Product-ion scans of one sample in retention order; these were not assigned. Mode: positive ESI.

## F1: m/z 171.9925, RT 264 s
dominant [50-100%]: m/z 143.9830, 148.9747
major [15-50%]: m/z 89.9052

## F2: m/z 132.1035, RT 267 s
dominant [50-100%]: m/z 86.0959
major [15-50%]: m/z 92.9502, 112.0193, 114.9624, 116.9733, 126.9661
minor [4-15%]: m/z 85.8820, 115.0797, 115.9657

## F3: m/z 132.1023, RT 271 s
dominant [50-100%]: m/z 86.0964, 132.1008
major [15-50%]: m/z 79.9963, 97.0081, 113.9646

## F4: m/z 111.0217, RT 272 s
dominant [50-100%]: m/z 108.5187
major [15-50%]: m/z 99.5148, 100.5075, 109.5175
minor [4-15%]: m/z 90.5072, 91.5084, 98.0087, 98.5134

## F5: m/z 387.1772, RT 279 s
dominant [50-100%]: m/z 105.0710
major [15-50%]: m/z 387.1795
minor [4-15%]: m/z 106.0718, 123.0802, 241.1617, 247.0880, 251.1678, 255.1319, 328.7551, 344.7453, 347.0519, 364.0780

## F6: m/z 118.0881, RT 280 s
dominant [50-100%]: m/z 118.0865
minor [4-15%]: m/z 95.5091

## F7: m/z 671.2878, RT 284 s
dominant [50-100%]: m/z 671.2891
minor [4-15%]: m/z 110.0731, 147.0817, 157.9841, 178.1362, 386.1404, 418.2444, 543.2676, 555.4196, 644.3537
trace [0-4%]: m/z 102.0528, 170.0556, 240.1274, 248.8480, 341.1489, 363.7642, 474.8015, 477.2213, 548.8760, 586.6569, 596.3502, 607.8502, 662.2474, 665.4531, 668.3215

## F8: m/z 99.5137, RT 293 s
dominant [50-100%]: m/z 97.0110, 99.5144

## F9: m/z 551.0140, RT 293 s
dominant [50-100%]: m/z 527.9980, 537.0137
major [15-50%]: m/z 136.0886, 148.9532, 188.0616, 215.9718, 216.9582, 217.0553, 219.9420, 289.1333, 342.9132, 353.8762, 369.9637, 384.8624, 403.7611, 407.7543, 418.2272, 421.9489, 437.0321, 483.7735, 496.0850, 505.7798, 508.7218, 509.4846, 520.7273, 530.7215, 535.9998, 537.4679, 537.9946, 539.5269
minor [4-15%]: m/z 207.9026, 364.7122, 457.3371, 470.6991, 495.3637, 510.8082

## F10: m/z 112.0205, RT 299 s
dominant [50-100%]: m/z 99.5124, 100.5112, 108.5160, 109.5161
major [15-50%]: m/z 90.5110
minor [4-15%]: m/z 100.9538

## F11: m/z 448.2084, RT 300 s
dominant [50-100%]: m/z 147.0808, 403.1487
major [15-50%]: m/z 283.0479, 404.1440, 448.2100
minor [4-15%]: m/z 112.0857, 115.9739, 133.0692, 134.0569, 146.9624, 148.0926, 180.0502, 201.0427, 233.1985, 284.0578, 295.1725, 297.1351, 359.1069, 359.1707, 403.0713, 431.1771
trace [0-4%]: m/z 370.7533, 397.7231, 427.9872

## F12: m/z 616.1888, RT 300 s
dominant [50-100%]: m/z 498.1559, 499.1606, 557.1675, 558.1588
major [15-50%]: m/z 223.8999, 319.8484, 463.9382, 482.0975, 484.1194, 499.0932, 555.1639, 593.7504, 614.1819
minor [4-15%]: m/z 177.9359, 291.9576, 300.1231, 372.0002, 436.6732, 494.7068, 497.1389, 498.6585, 500.1591, 504.7950, 510.1013, 533.9433, 540.0052, 554.8403, 559.2590, 590.9213, 614.1447
trace [0-4%]: m/z 410.6886

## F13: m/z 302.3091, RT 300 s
dominant [50-100%]: m/z 302.3074
minor [4-15%]: m/z 137.0318, 219.8950, 253.7934, 255.8793, 260.0599, 261.9090, 284.3030
trace [0-4%]: m/z 285.0719

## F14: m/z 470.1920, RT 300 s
dominant [50-100%]: m/z 381.1425, 382.1284
major [15-50%]: m/z 193.0427, 245.0368, 287.2449, 289.8422, 398.1445, 408.9165, 446.7940, 468.2973, 470.1935
minor [4-15%]: m/z 333.9402, 380.9846, 425.1472

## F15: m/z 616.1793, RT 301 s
dominant [50-100%]: m/z 616.1752
major [15-50%]: m/z 498.1522, 557.1591
minor [4-15%]: m/z 497.1449, 499.1586, 527.2602, 532.8583, 558.1718, 559.1524, 614.1740
trace [0-4%]: m/z 236.1752, 247.8212, 277.0208, 292.9193, 335.1917, 377.7570, 384.7287, 437.0496, 441.1715, 454.0842, 466.7697, 495.1406, 496.1666, 511.1630, 517.8113, 526.1453, 555.1492, 555.1823, 556.1740, 559.0329, 560.1966, 560.9974, 569.9623, 572.1616, 601.8199

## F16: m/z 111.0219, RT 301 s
dominant [50-100%]: m/z 88.0048, 99.0046, 100.0095, 106.0137
major [15-50%]: m/z 87.0101
minor [4-15%]: m/z 106.1021

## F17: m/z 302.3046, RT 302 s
dominant [50-100%]: m/z 302.3044
major [15-50%]: m/z 98.9769, 202.0413, 202.8776
minor [4-15%]: m/z 107.0888, 129.0535, 174.7952, 195.1742, 243.8834, 261.0981

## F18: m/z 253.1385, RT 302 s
dominant [50-100%]: m/z 253.1401
major [15-50%]: m/z 85.1046, 125.1278, 172.9932, 201.1578
minor [4-15%]: m/z 198.0798, 212.8902, 231.9009, 249.8572, 249.9066

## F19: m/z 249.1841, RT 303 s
dominant [50-100%]: m/z 249.1837
minor [4-15%]: m/z 101.0340, 131.0865, 133.0968, 188.9308
trace [0-4%]: m/z 162.0161

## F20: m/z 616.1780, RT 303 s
dominant [50-100%]: m/z 616.1760
major [15-50%]: m/z 123.1104, 337.8741, 497.1502, 498.1461, 525.2631, 557.1533, 558.1740
minor [4-15%]: m/z 133.0634, 175.0744, 345.7610, 499.1582, 511.6951, 525.1309, 531.1601, 544.1328, 553.0311, 555.1673, 556.1398, 596.8146, 600.9767, 614.1681
trace [0-4%]: m/z 262.1178

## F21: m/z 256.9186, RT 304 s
dominant [50-100%]: m/z 233.9019, 252.9190
major [15-50%]: m/z 107.0854, 108.0942, 115.9683, 116.9829, 135.9699, 169.0460, 192.0130, 197.0690, 203.9476, 204.8873, 210.8785, 212.8918, 219.2121, 231.9433, 234.9018, 235.8885, 245.0968, 251.0408, 251.9132, 254.1099, 255.1215
minor [4-15%]: m/z 159.9711, 253.8635

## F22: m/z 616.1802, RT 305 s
dominant [50-100%]: m/z 557.1588, 616.1809
major [15-50%]: m/z 119.0865, 135.0817, 204.1155, 220.8709, 233.0292, 290.0253, 306.0429, 315.8107, 348.8824, 373.0986, 447.3643, 467.0702, 498.1369, 499.1312, 510.2686, 540.1498, 558.1296
minor [4-15%]: m/z 176.1004, 198.9686, 236.8576, 260.8740, 297.8582, 302.8864, 319.9414, 351.1020, 383.9269, 415.2195, 418.9783, 469.1198, 489.1226, 496.1509, 513.1688, 556.1469, 570.0661

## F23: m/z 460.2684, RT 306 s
dominant [50-100%]: m/z 119.0861, 415.2018
major [15-50%]: m/z 121.0903, 135.0814, 177.0867, 203.8804, 238.9665, 281.1340, 283.1474, 287.7881, 407.7615, 416.2095, 417.2186, 423.5151
minor [4-15%]: m/z 120.8367, 136.0811, 281.2132, 339.0540, 418.9482, 457.9850

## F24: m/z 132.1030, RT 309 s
dominant [50-100%]: m/z 132.1041
major [15-50%]: m/z 86.0987, 111.0189, 113.9652
trace [0-4%]: m/z 87.1042

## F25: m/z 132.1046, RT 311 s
dominant [50-100%]: m/z 86.0957
major [15-50%]: m/z 85.9224, 91.0124, 111.0252
minor [4-15%]: m/z 105.9839, 112.8878, 114.9572

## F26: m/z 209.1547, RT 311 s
dominant [50-100%]: m/z 209.1528
major [15-50%]: m/z 121.0996, 196.9722
minor [4-15%]: m/z 113.1080, 184.9716

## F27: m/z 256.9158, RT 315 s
dominant [50-100%]: m/z 233.8984
major [15-50%]: m/z 134.9627, 165.9296, 174.8948, 198.1357, 207.1348, 215.8826, 215.9167, 225.8844, 235.8853, 236.9486, 246.8570, 246.8949, 249.8672, 251.9099, 252.9989, 256.9159
minor [4-15%]: m/z 135.9680, 163.1430, 200.7695, 227.8628, 238.9630, 239.0547, 253.9044

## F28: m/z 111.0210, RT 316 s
dominant [50-100%]: m/z 98.0126, 100.0167, 109.0201
major [15-50%]: m/z 84.0465, 88.0067, 97.9562, 97.9918, 98.9600
minor [4-15%]: m/z 90.9147, 97.0068

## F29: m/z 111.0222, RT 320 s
dominant [50-100%]: m/z 97.0105, 99.0200, 100.0186, 106.0151, 109.0156
major [15-50%]: m/z 88.0038, 109.0367
minor [4-15%]: m/z 108.8727

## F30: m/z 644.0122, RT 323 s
dominant [50-100%]: m/z 216.1319, 263.1592, 299.9476, 323.9331, 325.8080, 372.7353, 480.1942, 513.7083, 582.0823, 599.2293
major [15-50%]: m/z 192.9806, 429.9613, 596.8823, 597.6161, 601.5546
minor [4-15%]: m/z 584.7372

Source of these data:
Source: Homo sapiens
MS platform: maXis
Preparation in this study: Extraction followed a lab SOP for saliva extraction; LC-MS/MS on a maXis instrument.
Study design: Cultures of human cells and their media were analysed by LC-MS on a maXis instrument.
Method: maXis
Material: cell culture
Title: Human cell cultures
Accession: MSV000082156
